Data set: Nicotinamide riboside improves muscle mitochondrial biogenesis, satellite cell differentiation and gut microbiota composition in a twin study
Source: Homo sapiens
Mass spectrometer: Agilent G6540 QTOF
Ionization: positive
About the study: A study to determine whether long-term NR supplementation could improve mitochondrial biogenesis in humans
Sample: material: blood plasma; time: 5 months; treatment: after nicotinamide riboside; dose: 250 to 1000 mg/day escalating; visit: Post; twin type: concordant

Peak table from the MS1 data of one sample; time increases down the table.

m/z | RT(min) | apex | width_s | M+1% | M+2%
416.144 | 6.02 | 4.1e2 | 5 | - | -
310.311 | 6.03 | 1.6e3 | 90 | - | -
203.113 | 6.03 | 1.5e3 | 5 | - | -
187.108 | 6.03 | 5.3e2 | 6 | - | -
216.971 | 6.03 | 5.2e2 | 9 | - | -
145.985 | 6.03 | 4.7e2 | 8 | - | -
171.076 | 6.04 | 9.5e2 | 9 | - | -
251.184 | 6.04 | 5.1e2 | 5 | - | -
129.102 | 6.05 | 8.1e2 | 7 | - | -
152.117 | 6.05 | 4.6e2 | 23 | - | -
184.072 | 6.06 | 1.4e3 | 5 | - | -
195.186 | 6.06 | 5.7e2 | 8 | - | -
428.386 | 6.06 | 4.8e2 | 9 | - | -
615.486 | 6.06 | 4.4e2 | 5 | - | -
143.153 | 6.06 | 4.1e2 | 10 | - | -
262.128 | 6.07 | 7.4e2 | 2 | - | -
377.326 | 6.08 | 6.5e2 | 16 | - | -
378.326 | 6.08 | 5.3e2 | 18 | - | -
285.297 | 6.08 | 4.7e2 | 7 | - | -
182.166 | 6.08 | 4.7e2 | 11 | - | -
226.178 | 6.08 | 4.3e2 | 4 | - | -
351.328 | 6.08 | 3.9e2 | 13 | - | -
333.301 | 6.08 | 3.7e2 | 5 | - | -
216.968 | 6.09 | 5.6e2 | 7 | - | -
469.393 | 6.09 | 5.0e2 | 18 | - | -
523.860 | 6.09 | 4.0e2 | 2 | - | -
382.379 | 6.10 | 1.2e3 | 9 | - | -
707.486 | 6.10 | 4.9e2 | 3 | - | -
147.055 | 6.10 | 4.0e2 | 9 | - | -
180.087 | 6.11 | 8.0e2 | 12 | - | -
114.055 | 6.11 | 7.3e2 | 9 | - | -
277.910 | 6.11 | 4.9e2 | 9 | - | -
309.226 | 6.11 | 4.8e2 | 5 | - | -
156.114 | 6.11 | 4.3e2 | 9 | - | -
288.290 | 6.12 | 1.3e3 | 54 | - | -
367.150 | 6.12 | 1.2e3 | 3 | - | -
237.233 | 6.12 | 6.7e2 | 12 | - | -
565.566 | 6.12 | 6.0e2 | 21 | - | -
138.058 | 6.12 | 4.9e2 | 5 | - | -
227.175 | 6.13 | 8.4e2 | 18 | - | -
413.267 | 6.13 | 6.3e2 | 26 | - | -
229.119 | 6.13 | 5.8e2 | 4 | - | -
272.234 | 6.13 | 5.4e2 | 21 | - | -
148.096 | 6.13 | 4.5e2 | 8 | - | -
225.130 | 6.14 | 5.6e2 | 10 | - | -
339.345 | 6.15 | 1.6e3 | 16 | - | -
663.455 | 6.16 | 1.3e3 | 31 | - | -
152.037 | 6.16 | 9.5e2 | 2 | - | -
150.112 | 6.16 | 5.7e2 | 21 | - | -
182.962 | 6.16 | 3.7e2 | 11 | - | -
125.107 | 6.17 | 2.0e3 | 40 | - | -
139.050 | 6.17 | 5.0e2 | 4 | - | -
383.398 | 6.18 | 1.1e3 | 10 | - | -
453.398 | 6.18 | 4.7e2 | 34 | - | -
213.197 | 6.18 | 4.0e2 | 9 | - | -
428.381 | 6.18 | 3.9e2 | 2 | - | -
325.200 | 6.18 | 3.8e2 | 5 | - | -
105.043 | 6.18 | 3.7e2 | 5 | - | -
229.195 | 6.19 | 6.7e2 | 6 | - | -
266.223 | 6.19 | 5.1e2 | 17 | - | -
115.086 | 6.20 | 4.2e2 | 6 | - | -
435.324 | 6.21 | 6.8e2 | 17 | - | -
322.286 | 6.21 | 6.3e2 | 20 | - | -
167.013 | 6.21 | 5.2e2 | 22 | - | -
123.055 | 6.21 | 3.8e2 | 5 | - | -
644.492 | 6.22 | 4.8e2 | 21 | - | -
145.096 | 6.22 | 4.5e2 | 9 | - | -
226.181 | 6.22 | 3.8e2 | 4 | - | -
162.075 | 6.23 | 8.5e2 | 7 | - | -
223.989 | 6.23 | 8.0e2 | 9 | - | -
708.506 | 6.23 | 5.9e2 | 24 | - | -
208.134 | 6.23 | 5.8e2 | 10 | - | -
378.323 | 6.23 | 4.8e2 | 7 | - | -
182.985 | 6.23 | 3.9e2 | 6 | - | -
308.295 | 6.24 | 7.1e2 | 11 | - | -
243.206 | 6.24 | 4.5e2 | 9 | - | -
363.309 | 6.24 | 3.9e2 | 15 | - | -
149.023 | 6.25 | 4.4e2 | 15 | - | -
702.536 | 6.25 | 3.9e2 | 22 | - | -
262.253 | 6.25 | 3.9e2 | 5 | - | -
193.144 | 6.27 | 8.0e2 | 9 | - | -
181.171 | 6.27 | 5.6e2 | 5 | - | -
157.133 | 6.27 | 5.5e2 | 3 | - | -
276.195 | 6.27 | 5.4e2 | 12 | - | -
251.185 | 6.27 | 4.4e2 | 16 | - | -
141.066 | 6.28 | 5.0e2 | 23 | - | -
196.145 | 6.29 | 5.6e2 | 20 | - | -
189.086 | 6.29 | 4.7e2 | 6 | - | -
147.983 | 6.29 | 3.7e2 | 6 | - | -
365.106 | 6.30 | 2.2e3 | 4 | 25 | -
478.036 | 6.30 | 2.2e3 | 4 | 34 | -
159.150 | 6.30 | 1.5e3 | 2 | - | -
359.092 | 6.30 | 1.1e3 | 4 | - | -
129.066 | 6.30 | 8.0e2 | 4 | - | -
210.158 | 6.30 | 6.7e2 | 5 | - | -
264.119 | 6.30 | 6.6e2 | 2 | - | -
353.075 | 6.30 | 5.7e2 | 3 | - | -
59.060 | 6.30 | 4.8e2 | 9 | - | -
679.512 | 6.30 | 4.2e2 | 16 | - | -
643.272 | 6.30 | 4.0e2 | 3 | - | -
477.163 | 6.31 | 2.1e3 | 2 | - | -
347.064 | 6.31 | 1.7e3 | 4 | 21 | -
315.127 | 6.31 | 1.6e3 | 3 | - | -
369.048 | 6.31 | 1.4e3 | 2 | - | -
492.125 | 6.31 | 1.4e3 | 2 | - | -
152.032 | 6.31 | 1.3e3 | 3 | - | -
331.093 | 6.31 | 1.2e3 | 4 | - | -
151.048 | 6.31 | 1.0e3 | 4 | - | -
810.525 | 6.31 | 7.9e2 | 4 | - | -
346.059 | 6.31 | 7.5e2 | 2 | - | -
540.232 | 6.31 | 6.0e2 | 3 | - | -
196.142 | 6.31 | 5.9e2 | 6 | - | -
571.460 | 6.31 | 4.8e2 | 37 | - | -
511.111 | 6.31 | 4.7e2 | 2 | - | -
546.026 | 6.31 | 3.9e2 | 3 | - | -
682.157 | 6.31 | 3.9e2 | 2 | - | -
184.145 | 6.32 | 1.7e3 | 8 | - | -
809.523 | 6.32 | 8.8e2 | 4 | - | -
513.417 | 6.32 | 5.2e2 | 6 | - | -
222.113 | 6.33 | 9.2e2 | 31 | - | -
416.147 | 6.33 | 6.3e2 | 9 | - | -
309.988 | 6.35 | 8.6e2 | 6 | - | -
707.493 | 6.35 | 5.5e2 | 12 | - | -
170.130 | 6.36 | 5.2e2 | 8 | - | -
422.350 | 6.36 | 4.2e2 | 7 | - | -
322.187 | 6.37 | 1.8e3 | 2 | - | -
104.071 | 6.37 | 1.7e3 | 10 | - | -
527.434 | 6.37 | 7.8e2 | 24 | - | -
181.171 | 6.37 | 5.1e2 | 6 | - | -
384.403 | 6.37 | 4.2e2 | 4 | - | -
190.120 | 6.38 | 1.5e3 | 4 | - | -
223.989 | 6.39 | 6.8e2 | 2 | - | -
111.055 | 6.39 | 4.5e2 | 8 | - | -
242.223 | 6.40 | 4.6e2 | 4 | - | -
244.190 | 6.41 | 8.5e2 | 6 | - | -
439.382 | 6.41 | 7.3e2 | 66 | - | -
493.085 | 6.41 | 6.4e2 | 5 | - | -
137.071 | 6.41 | 5.0e2 | 10 | - | -
322.287 | 6.41 | 4.8e2 | 13 | - | -
146.082 | 6.41 | 4.7e2 | 10 | - | -
165.111 | 6.41 | 4.7e2 | 7 | - | -
145.076 | 6.41 | 3.9e2 | 14 | - | -
87.055 | 6.42 | 2.1e3 | 3 | - | -
478.062 | 6.42 | 2.0e3 | 4 | - | -
824.071 | 6.42 | 1.8e3 | 2 | 43 | -
500.046 | 6.42 | 6.3e2 | 2 | - | -
225.129 | 6.42 | 5.9e2 | 7 | - | -
729.973 | 6.42 | 5.2e2 | 7 | - | -
737.995 | 6.42 | 4.7e2 | 10 | - | -
182.983 | 6.42 | 4.5e2 | 4 | - | -
162.076 | 6.42 | 4.4e2 | 6 | - | -
1427.993 | 6.42 | 4.0e2 | 6 | 108 | -
1384.038 | 6.43 | 2.0e3 | 6 | 81 | 44
276.196 | 6.43 | 7.5e2 | 15 | - | -
488.950 | 6.43 | 5.5e2 | 7 | - | -
56.049 | 6.43 | 4.8e2 | 6 | - | -
363.310 | 6.43 | 4.2e2 | 14 | - | -
243.135 | 6.43 | 3.7e2 | 5 | - | -
1059.008 | 6.44 | 1.5e3 | 7 | - | -
690.025 | 6.44 | 1.4e3 | 6 | - | -
1406.023 | 6.44 | 1.4e3 | 6 | 92 | 41
1434.959 | 6.44 | 6.0e2 | 4 | - | -
1035.029 | 6.44 | 6.0e2 | 6 | - | -
157.134 | 6.44 | 5.5e2 | 12 | - | -
1421.997 | 6.44 | 5.3e2 | 4 | - | -
1433.974 | 6.44 | 4.5e2 | 4 | - | -
1381.036 | 6.44 | 4.4e2 | 5 | - | -
628.496 | 6.44 | 4.3e2 | 10 | - | -
875.514 | 6.44 | 3.9e2 | 2 | - | -
1036.033 | 6.45 | 1.8e3 | 4 | - | -
1436.956 | 6.45 | 1.7e3 | 4 | 98 | 80
132.066 | 6.45 | 1.3e3 | 4 | - | -
1383.036 | 6.45 | 1.2e3 | 6 | - | -
114.056 | 6.45 | 1.0e3 | 5 | - | -
344.015 | 6.45 | 9.0e2 | 8 | - | -
1382.034 | 6.45 | 8.0e2 | 4 | - | -
787.953 | 6.45 | 7.9e2 | 7 | - | -
1404.015 | 6.45 | 6.8e2 | 5 | 130 | -
395.360 | 6.45 | 6.8e2 | 5 | - | -
428.338 | 6.45 | 6.4e2 | 8 | - | -
600.468 | 6.45 | 6.0e2 | 12 | - | -
181.134 | 6.45 | 4.4e2 | 4 | - | -
702.530 | 6.45 | 4.0e2 | 10 | - | -
1090.953 | 6.45 | 3.8e2 | 4 | - | -
345.022 | 6.46 | 2.1e3 | 7 | - | -
1092.953 | 6.46 | 1.0e3 | 6 | 42 | -
1091.949 | 6.46 | 7.8e2 | 6 | - | -
468.091 | 6.46 | 7.3e2 | 8 | - | -
1058.014 | 6.46 | 6.2e2 | 8 | - | -
425.366 | 6.46 | 5.4e2 | 29 | - | -
229.201 | 6.46 | 4.8e2 | 6 | - | -
1461.960 | 6.46 | 4.1e2 | 5 | - | -
149.023 | 6.46 | 4.0e2 | 5 | - | -
704.015 | 6.46 | 4.0e2 | 4 | - | -
541.450 | 6.46 | 3.8e2 | 24 | - | -
333.297 | 6.46 | 3.7e2 | 23 | - | -
198.158 | 6.47 | 5.1e2 | 10 | - | -
1075.979 | 6.47 | 4.6e2 | 6 | 98 | -
256.175 | 6.47 | 4.4e2 | 6 | - | -
1426.994 | 6.47 | 4.3e2 | 9 | - | -
689.019 | 6.47 | 4.3e2 | 7 | - | -
713.002 | 6.48 | 8.9e2 | 10 | - | -
369.999 | 6.48 | 8.0e2 | 10 | - | -
311.123 | 6.48 | 5.2e2 | 3 | - | -
730.977 | 6.48 | 4.8e2 | 7 | - | -
273.042 | 6.48 | 4.1e2 | 5 | - | -
746.943 | 6.48 | 3.6e2 | 5 | - | -
1062.019 | 6.49 | 9.5e2 | 7 | 37 | -
1081.994 | 6.49 | 7.3e2 | 9 | - | -
142.097 | 6.49 | 5.1e2 | 20 | - | -
150.113 | 6.49 | 4.4e2 | 4 | - | -
367.991 | 6.50 | 1.8e3 | 17 | - | -
487.946 | 6.50 | 1.4e3 | 20 | - | -
736.990 | 6.50 | 1.2e3 | 13 | - | -
537.535 | 6.50 | 8.1e2 | 40 | - | -
158.154 | 6.50 | 6.0e2 | 8 | - | -
712.003 | 6.50 | 5.7e2 | 8 | - | -
758.969 | 6.50 | 5.6e2 | 9 | - | -
303.025 | 6.50 | 5.4e2 | 11 | - | -
809.933 | 6.50 | 4.8e2 | 12 | - | -
789.991 | 6.50 | 4.6e2 | 9 | - | -
125.070 | 6.50 | 4.4e2 | 7 | - | -
384.400 | 6.50 | 3.8e2 | 16 | - | -
735.983 | 6.51 | 9.3e2 | 12 | - | -
266.223 | 6.51 | 6.6e2 | 13 | - | -
1080.991 | 6.51 | 5.7e2 | 9 | - | -
243.287 | 6.51 | 5.3e2 | 15 | - | -
391.342 | 6.51 | 3.7e2 | 9 | - | -
1082.999 | 6.52 | 9.4e2 | 11 | - | -
1036.026 | 6.52 | 5.6e2 | 5 | - | -
156.112 | 6.52 | 4.3e2 | 16 | - | -
463.920 | 6.52 | 4.0e2 | 10 | - | -
383.984 | 6.52 | 3.8e2 | 5 | - | -
367.004 | 6.53 | 5.6e2 | 7 | - | -
162.113 | 6.53 | 5.2e2 | 9 | - | -
316.321 | 6.53 | 5.0e2 | 4 | - | -
111.091 | 6.53 | 4.6e2 | 13 | - | -
384.973 | 6.53 | 3.7e2 | 5 | - | -
408.368 | 6.54 | 1.1e3 | 98 | - | -
302.020 | 6.54 | 6.6e2 | 9 | - | -
203.064 | 6.54 | 5.4e2 | 21 | - | -
757.967 | 6.54 | 5.0e2 | 7 | - | -
911.079 | 6.54 | 4.7e2 | 2 | - | -
220.068 | 6.54 | 4.6e2 | 4 | - | -
544.094 | 6.55 | 1.7e3 | 3 | - | -
521.105 | 6.55 | 1.7e3 | 2 | - | -
113.071 | 6.55 | 1.6e3 | 4 | - | -
494.069 | 6.55 | 1.0e3 | 3 | - | -
543.086 | 6.55 | 1.0e3 | 2 | - | -
116.070 | 6.55 | 9.9e2 | 7 | - | -
889.097 | 6.55 | 9.0e2 | 3 | - | -
868.123 | 6.55 | 8.7e2 | 3 | 38 | -
566.076 | 6.55 | 7.4e2 | 3 | - | -
143.118 | 6.55 | 5.6e2 | 23 | - | -
565.070 | 6.55 | 4.3e2 | 2 | - | -
226.186 | 6.55 | 3.7e2 | 4 | - | -
70.065 | 6.56 | 1.5e3 | 2 | - | -
115.086 | 6.56 | 7.1e2 | 4 | - | -
538.537 | 6.57 | 5.1e2 | 13 | - | -
164.092 | 6.58 | 1.0e3 | 2 | - | -
212.143 | 6.58 | 7.2e2 | 26 | - | -
225.132 | 6.58 | 6.0e2 | 15 | - | -
146.081 | 6.58 | 5.8e2 | 8 | - | -
171.150 | 6.58 | 4.2e2 | 17 | - | -
565.564 | 6.58 | 4.2e2 | 4 | - | -
139.051 | 6.59 | 5.1e2 | 8 | - | -
382.991 | 6.59 | 4.0e2 | 22 | - | -
312.362 | 6.59 | 3.9e2 | 7 | - | -
365.104 | 6.60 | 8.6e2 | 3 | - | -
199.132 | 6.60 | 6.1e2 | 5 | - | -
123.055 | 6.60 | 4.9e2 | 9 | - | -
672.528 | 6.60 | 4.1e2 | 6 | - | -
435.322 | 6.61 | 7.9e2 | 17 | - | -
381.985 | 6.61 | 6.0e2 | 19 | - | -
182.985 | 6.61 | 4.6e2 | 9 | - | -
340.345 | 6.61 | 3.9e2 | 4 | - | -
372.347 | 6.61 | 3.8e2 | 9 | - | -
390.981 | 6.62 | 1.2e3 | 9 | - | -
168.077 | 6.62 | 9.6e2 | 4 | - | -
389.974 | 6.63 | 9.4e2 | 8 | - | -
157.061 | 6.63 | 7.1e2 | 6 | - | -
468.088 | 6.63 | 4.9e2 | 7 | - | -
571.467 | 6.63 | 4.9e2 | 7 | - | -
428.334 | 6.64 | 7.0e2 | 4 | - | -
483.410 | 6.64 | 6.5e2 | 4 | - | -
152.117 | 6.65 | 4.1e2 | 6 | - | -
322.284 | 6.66 | 5.7e2 | 19 | - | -
214.178 | 6.66 | 3.9e2 | 5 | - | -
141.958 | 6.66 | 3.8e2 | 6 | - | -
199.127 | 6.67 | 6.7e2 | 12 | - | -
227.177 | 6.67 | 5.9e2 | 7 | - | -
351.329 | 6.67 | 4.0e2 | 40 | - | -
419.998 | 6.68 | 7.1e2 | 8 | - | -
282.279 | 6.68 | 4.0e2 | 21 | - | -
600.468 | 6.69 | 5.7e2 | 24 | - | -
208.134 | 6.69 | 5.6e2 | 27 | - | -
137.069 | 6.69 | 4.0e2 | 4 | - | -
210.160 | 6.69 | 4.0e2 | 9 | - | -
311.313 | 6.70 | 4.6e2 | 30 | - | -
363.307 | 6.70 | 3.9e2 | 7 | - | -
746.958 | 6.70 | 3.8e2 | 9 | - | -
225.129 | 6.71 | 6.5e2 | 18 | - | -
398.978 | 6.71 | 3.8e2 | 4 | - | -
565.564 | 6.72 | 5.8e2 | 10 | - | -
111.055 | 6.72 | 5.6e2 | 18 | - | -
181.134 | 6.72 | 3.7e2 | 6 | - | -
455.139 | 6.73 | 7.9e2 | 2 | - | -
562.081 | 6.73 | 5.7e2 | 3 | - | -
229.198 | 6.73 | 4.2e2 | 12 | - | -
189.088 | 6.74 | 9.4e2 | 3 | - | -
239.065 | 6.74 | 7.2e2 | 3 | - | -
377.326 | 6.74 | 5.7e2 | 13 | - | -
262.140 | 6.74 | 4.7e2 | 3 | - | -
168.075 | 6.74 | 4.7e2 | 3 | - | -
437.344 | 6.74 | 4.2e2 | 24 | - | -
116.070 | 6.74 | 3.8e2 | 6 | - | -
585.072 | 6.75 | 7.7e2 | 3 | - | -
571.458 | 6.75 | 5.7e2 | 15 | - | -
584.472 | 6.75 | 5.6e2 | 29 | - | -
384.403 | 6.77 | 6.2e2 | 10 | - | -
111.091 | 6.77 | 4.4e2 | 11 | - | -
679.511 | 6.77 | 3.7e2 | 19 | - | -
244.191 | 6.78 | 8.5e2 | 24 | - | -
227.173 | 6.79 | 8.6e2 | 21 | - | -
708.505 | 6.79 | 7.0e2 | 25 | - | -
195.185 | 6.79 | 5.4e2 | 44 | - | -
123.054 | 6.79 | 4.1e2 | 12 | - | -
112.039 | 6.79 | 4.0e2 | 13 | - | -
226.159 | 6.80 | 8.1e2 | 12 | - | -
185.056 | 6.80 | 7.2e2 | 2 | - | -
133.075 | 6.80 | 3.8e2 | 5 | - | -
226.157 | 6.81 | 7.1e2 | 10 | - | -
59.060 | 6.81 | 4.8e2 | 10 | - | -
428.383 | 6.81 | 4.2e2 | 12 | - | -
413.263 | 6.81 | 4.1e2 | 6 | - | -
513.417 | 6.81 | 4.0e2 | 18 | - | -
615.488 | 6.82 | 5.2e2 | 22 | - | -
90.935 | 6.82 | 4.8e2 | 27 | - | -
279.159 | 6.82 | 4.5e2 | 7 | - | -
385.349 | 6.82 | 4.2e2 | 8 | - | -
143.117 | 6.83 | 6.3e2 | 7 | - | -
189.134 | 6.83 | 5.1e2 | 4 | - | -
675.677 | 6.83 | 4.8e2 | 33 | - | -
272.232 | 6.84 | 6.4e2 | 7 | - | -
193.142 | 6.85 | 7.3e2 | 14 | - | -
168.122 | 6.85 | 7.0e2 | 16 | - | -
469.395 | 6.85 | 5.6e2 | 10 | - | -
428.336 | 6.85 | 5.5e2 | 13 | - | -
382.931 | 6.85 | 4.6e2 | 5 | - | -
341.900 | 6.85 | 4.4e2 | 8 | - | -
234.221 | 6.85 | 3.9e2 | 4 | - | -
363.310 | 6.85 | 3.7e2 | 14 | - | -
557.441 | 6.86 | 4.6e2 | 4 | - | -
239.146 | 6.86 | 4.6e2 | 7 | - | -
336.314 | 6.87 | 6.4e2 | 10 | - | -
453.397 | 6.87 | 4.6e2 | 19 | - | -
172.957 | 6.87 | 4.3e2 | 9 | - | -
340.351 | 6.87 | 4.2e2 | 10 | - | -
664.457 | 6.88 | 8.7e2 | 39 | - | -
239.149 | 6.88 | 5.1e2 | 4 | - | -
468.965 | 6.88 | 4.5e2 | 8 | - | -
279.161 | 6.88 | 3.8e2 | 5 | - | -
114.091 | 6.89 | 4.7e2 | 8 | - | -
223.988 | 6.91 | 6.9e2 | 15 | - | -
435.319 | 6.91 | 6.5e2 | 10 | - | -
227.154 | 6.91 | 5.1e2 | 8 | - | -
382.925 | 6.91 | 4.8e2 | 6 | - | -
162.125 | 6.91 | 4.7e2 | 15 | - | -
707.490 | 6.91 | 4.6e2 | 38 | - | -
644.493 | 6.91 | 3.9e2 | 15 | - | -
395.354 | 6.92 | 6.5e2 | 16 | - | -
242.221 | 6.92 | 5.1e2 | 7 | - | -
571.462 | 6.92 | 5.1e2 | 12 | - | -
679.513 | 6.92 | 4.3e2 | 6 | - | -
134.045 | 6.93 | 7.7e2 | 4 | - | -
213.194 | 6.93 | 4.7e2 | 6 | - | -
64.015 | 6.94 | 1.2e3 | 6 | - | -
137.070 | 6.94 | 5.6e2 | 13 | - | -
409.374 | 6.94 | 5.4e2 | 5 | - | -
226.180 | 6.94 | 5.1e2 | 26 | - | -
497.419 | 6.94 | 4.0e2 | 7 | - | -
125.071 | 6.94 | 3.8e2 | 5 | - | -
413.266 | 6.95 | 5.7e2 | 6 | - | -
158.964 | 6.95 | 4.8e2 | 18 | - | -
336.321 | 6.96 | 7.6e2 | 7 | - | -
203.062 | 6.96 | 3.9e2 | 3 | - | -
387.051 | 6.97 | 6.5e2 | 4 | - | -
453.396 | 6.97 | 4.6e2 | 8 | - | -
165.112 | 6.97 | 4.2e2 | 4 | - | -
502.086 | 6.98 | 9.4e2 | 5 | - | -
524.068 | 6.98 | 4.9e2 | 5 | - | -
225.133 | 6.98 | 4.7e2 | 5 | - | -
428.379 | 6.98 | 4.1e2 | 5 | - | -
377.328 | 6.99 | 6.1e2 | 9 | - | -
145.075 | 6.99 | 5.5e2 | 6 | - | -
200.041 | 7.00 | 1.7e3 | 6 | - | -
256.003 | 7.00 | 7.4e2 | 6 | - | -
373.067 | 7.00 | 7.1e2 | 4 | - | -
83.060 | 7.00 | 4.1e2 | 4 | - | -
157.133 | 7.01 | 6.1e2 | 24 | - | -
